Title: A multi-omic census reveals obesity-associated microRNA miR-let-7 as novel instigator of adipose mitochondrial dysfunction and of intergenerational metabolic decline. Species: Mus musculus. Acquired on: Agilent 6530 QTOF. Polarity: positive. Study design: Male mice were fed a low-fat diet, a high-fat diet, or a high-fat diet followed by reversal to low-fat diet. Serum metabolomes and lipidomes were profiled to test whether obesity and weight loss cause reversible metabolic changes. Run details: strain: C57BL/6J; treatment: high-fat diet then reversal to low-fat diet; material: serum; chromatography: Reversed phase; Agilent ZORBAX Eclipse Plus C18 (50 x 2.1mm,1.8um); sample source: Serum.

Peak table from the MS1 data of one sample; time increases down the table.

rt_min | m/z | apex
2.70 | 416.120 | 2.0e3
2.70 | 98.984 | 1.9e3
2.70 | 221.092 | 1.8e3
2.70 | 159.065 | 1.4e3
2.70 | 117.055 | 8.1e2
2.70 | 257.970 | 7.4e2
2.70 | 161.213 | 7.3e2
2.71 | 159.069 | 1.3e3
2.71 | 133.059 | 1.1e3
2.71 | 193.099 | 7.7e2
2.71 | 115.058 | 1.4e3
2.71 | 142.059 | 1.2e3
2.71 | 277.027 | 1.1e3
2.71 | 197.998 | 9.9e2
2.71 | 199.083 | 8.5e2
2.72 | 417.118 | 3.5e3
2.72 | 148.075 | 8.1e2
2.73 | 383.201 | 8.3e2
2.73 | 419.312 | 8.0e2
2.74 | 195.994 | 1.5e3
2.75 | 131.930 | 1.1e3
2.75 | 207.985 | 1.1e3
2.75 | 199.988 | 8.0e2
2.75 | 138.966 | 7.1e2
2.75 | 154.969 | 1.5e3
2.76 | 418.119 | 8.2e2
2.76 | 144.064 | 9.1e2
2.76 | 59.061 | 6.8e2
2.77 | 263.078 | 1.1e3
2.77 | 142.053 | 9.9e2
2.77 | 204.087 | 8.1e2
2.77 | 130.008 | 3.4e3
2.77 | 257.968 | 8.2e2
2.77 | 88.509 | 7.2e2
2.77 | 236.938 | 7.0e2
2.78 | 194.120 | 8.3e2
2.78 | 230.102 | 8.1e2
2.79 | 144.035 | 6.7e2
2.80 | 194.116 | 8.9e2
2.80 | 140.961 | 8.5e2
2.80 | 139.965 | 1.4e3
2.80 | 174.955 | 9.0e2
2.80 | 156.047 | 8.5e2
2.80 | 102.125 | 7.7e2
2.81 | 90.008 | 6.9e2
2.82 | 148.096 | 1.5e3
2.82 | 223.988 | 1.3e3
2.82 | 102.090 | 9.1e2
2.83 | 120.020 | 6.7e2
2.83 | 179.990 | 3.3e3
2.83 | 263.075 | 1.2e3
2.83 | 84.960 | 1.2e3
2.83 | 226.107 | 7.1e2
2.84 | 236.942 | 7.4e2
2.84 | 197.994 | 6.8e2
2.86 | 149.987 | 8.5e2
2.87 | 180.989 | 1.2e3
2.87 | 174.953 | 7.4e2
2.88 | 81.521 | 3.4e3
2.88 | 199.990 | 8.6e2
2.88 | 142.056 | 8.0e2
2.88 | 198.000 | 7.8e2
2.88 | 123.056 | 7.4e2
2.88 | 156.970 | 6.7e2
2.89 | 87.044 | 7.6e2
2.89 | 223.105 | 7.1e2
2.89 | 130.045 | 1.1e3
2.89 | 224.129 | 1.0e3
2.91 | 143.959 | 8.2e2
2.91 | 162.111 | 6.7e2
2.91 | 207.987 | 1.0e3
2.92 | 201.073 | 1.1e3
2.92 | 173.078 | 1.7e3
2.92 | 224.127 | 9.7e2
2.92 | 113.961 | 7.4e2
2.93 | 136.051 | 1.7e3
2.93 | 245.149 | 1.0e3
2.93 | 181.989 | 8.6e2
2.93 | 151.093 | 7.5e2
2.93 | 146.073 | 1.1e3
2.93 | 99.044 | 1.1e3
2.93 | 159.972 | 8.0e2
2.93 | 203.052 | 7.6e2
2.93 | 140.963 | 7.0e2
2.94 | 234.954 | 7.3e2
2.94 | 102.127 | 7.0e2
2.96 | 101.078 | 1.2e3
2.96 | 236.941 | 7.0e2
2.96 | 186.075 | 1.0e3
2.97 | 419.315 | 1.1e3
2.97 | 152.025 | 9.0e2
2.98 | 149.987 | 8.0e2
2.98 | 186.971 | 7.5e2
2.98 | 178.120 | 1.1e3
2.98 | 183.092 | 7.2e2
2.98 | 213.125 | 6.9e2
2.99 | 161.016 | 7.1e2
2.99 | 217.152 | 1.2e3
2.99 | 174.952 | 8.2e2
3.00 | 279.133 | 1.7e3
